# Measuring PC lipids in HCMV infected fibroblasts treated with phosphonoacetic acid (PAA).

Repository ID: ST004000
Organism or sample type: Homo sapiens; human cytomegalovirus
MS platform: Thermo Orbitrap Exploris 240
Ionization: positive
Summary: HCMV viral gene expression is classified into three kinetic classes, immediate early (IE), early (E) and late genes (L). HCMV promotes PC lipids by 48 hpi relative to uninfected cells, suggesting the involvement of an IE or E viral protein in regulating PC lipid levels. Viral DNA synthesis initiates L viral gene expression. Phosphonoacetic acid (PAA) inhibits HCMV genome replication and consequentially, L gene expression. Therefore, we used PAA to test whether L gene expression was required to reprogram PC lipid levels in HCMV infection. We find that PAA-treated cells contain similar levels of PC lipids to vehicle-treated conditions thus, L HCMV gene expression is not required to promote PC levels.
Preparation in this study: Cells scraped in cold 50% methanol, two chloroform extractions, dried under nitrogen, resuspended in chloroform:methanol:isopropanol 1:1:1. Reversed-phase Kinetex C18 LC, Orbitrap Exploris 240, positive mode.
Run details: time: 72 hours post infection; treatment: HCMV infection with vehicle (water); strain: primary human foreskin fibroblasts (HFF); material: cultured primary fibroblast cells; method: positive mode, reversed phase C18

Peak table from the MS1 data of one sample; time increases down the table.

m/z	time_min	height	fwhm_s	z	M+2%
625.643	11.91	1.8e5	16	-	-
927.742	11.91	1.4e5	9	-	-
226.200	11.91	1.3e5	39	-	-
530.420	11.91	1.2e5	13	-	-
726.502	11.91	1.1e5	29	-	-
906.259	11.91	1.0e5	40	-	-
772.697	11.92	7.7e5	6	1	-
776.727	11.92	7.3e5	5	1	-
721.589	11.92	6.6e5	5	1	-
786.712	11.92	6.5e5	5	1	-
697.589	11.92	6.3e5	5	1	-
748.697	11.92	5.0e5	5	1	-
762.712	11.92	4.7e5	5	1	-
743.645	11.92	3.3e5	5	-	-
810.754	11.92	2.9e5	8	1	-
294.939	11.92	2.1e5	44	-	-
929.836	11.92	1.5e5	17	-	-
713.563	11.92	1.1e5	5	-	-
695.721	11.94	1.0e5	15	-	-
422.327	11.94	9.3e4	22	-	-
700.253	11.94	8.4e4	10	-	-
626.282	11.94	8.0e4	15	-	-
489.313	11.94	7.7e4	8	-	-
761.589	11.94	7.1e4	15	-	-
687.548	11.95	3.9e5	5	1	-
678.618	11.95	2.1e5	6	1	-
1320.159	11.95	2.1e5	4	-	-
1315.204	11.95	1.7e5	4	-	-
919.715	11.95	1.1e5	7	-	-
577.421	11.95	9.7e4	14	-	-
804.606	11.95	8.6e4	10	-	-
306.291	11.95	6.6e4	7	-	-
982.879	11.97	5.5e5	8	1	-
940.832	11.97	5.4e5	8	1	-
948.802	11.97	4.8e5	6	1	-
968.863	11.97	3.7e5	8	1	-
903.742	11.97	3.3e5	7	1	-
954.848	11.97	3.1e5	7	1	-
1061.851	11.97	2.6e5	7	1	-
834.239	11.97	1.7e5	46	-	-
990.849	11.97	1.7e5	5	-	-
1032.895	11.97	1.6e5	7	-	-
649.592	11.97	1.3e5	4	-	-
887.789	11.97	1.3e5	10	-	-
425.447	11.97	1.0e5	20	-	-
930.848	11.99	7.9e5	9	1	-
895.715	11.99	2.7e5	8	1	-
871.647	11.99	1.2e5	17	-	-
467.493	11.99	8.7e4	10	-	-
920.859	12.00	4.6e5	13	-	-
879.741	12.00	4.6e5	9	1	22
841.725	12.00	1.3e5	4	-	-
447.347	12.00	9.8e4	22	-	-
922.870	12.00	9.7e4	6	-	-
886.786	12.02	1.5e5	16	-	-
654.313	12.02	1.3e5	63	-	-
518.384	12.02	1.0e5	26	-	-
660.614	12.02	9.1e4	14	-	-
624.236	12.02	8.9e4	9	-	-
966.848	12.03	4.6e5	7	1	-
1008.894	12.03	4.5e5	8	1	-
994.879	12.03	3.0e5	7	1	-
929.757	12.03	1.7e5	7	1	-
704.634	12.03	1.3e5	8	-	-
907.261	12.03	9.6e4	6	-	-
591.436	12.03	7.6e4	14	-	-
496.420	12.03	7.5e4	10	-	-
1647.445	12.05	3.7e5	5	1	-
980.864	12.05	2.8e5	7	1	-
1646.447	12.05	2.0e5	4	-	-
1674.459	12.05	1.2e5	6	1	-
590.478	12.05	1.1e5	10	-	-
367.336	12.05	9.5e4	8	-	-
217.107	12.05	6.9e4	15	-	-
540.447	12.05	6.4e4	11	-	-
772.696	12.07	5.8e5	5	1	-
786.712	12.07	4.9e5	5	1	-
721.589	12.07	4.8e5	5	-	-
659.573	12.07	4.5e5	6	1	-
947.882	12.07	4.0e5	8	1	-
654.618	12.07	3.7e5	5	1	-
738.712	12.07	3.7e5	5	1	-
696.665	12.07	3.2e5	6	1	-
974.817	12.07	1.1e5	9	1	-
536.165	12.07	8.7e4	8	-	-
251.164	12.07	7.1e4	21	-	-
812.728	12.08	2.1e5	5	1	-
769.660	12.08	1.4e5	4	-	-
611.184	12.08	9.5e4	16	1	-
784.696	12.10	4.4e5	4	1	-
826.743	12.10	4.3e5	5	1	-
985.898	12.10	4.3e5	20	-	-
798.712	12.10	3.2e5	6	1	-
747.604	12.10	2.5e5	4	-	-
362.926	12.10	1.9e5	25	-	-
867.741	12.10	1.7e5	7	1	-
992.864	12.10	1.4e5	13	-	-
778.554	12.10	1.1e5	13	-	-
835.240	12.10	9.9e4	4	-	-
921.731	12.11	1.1e5	8	-	-
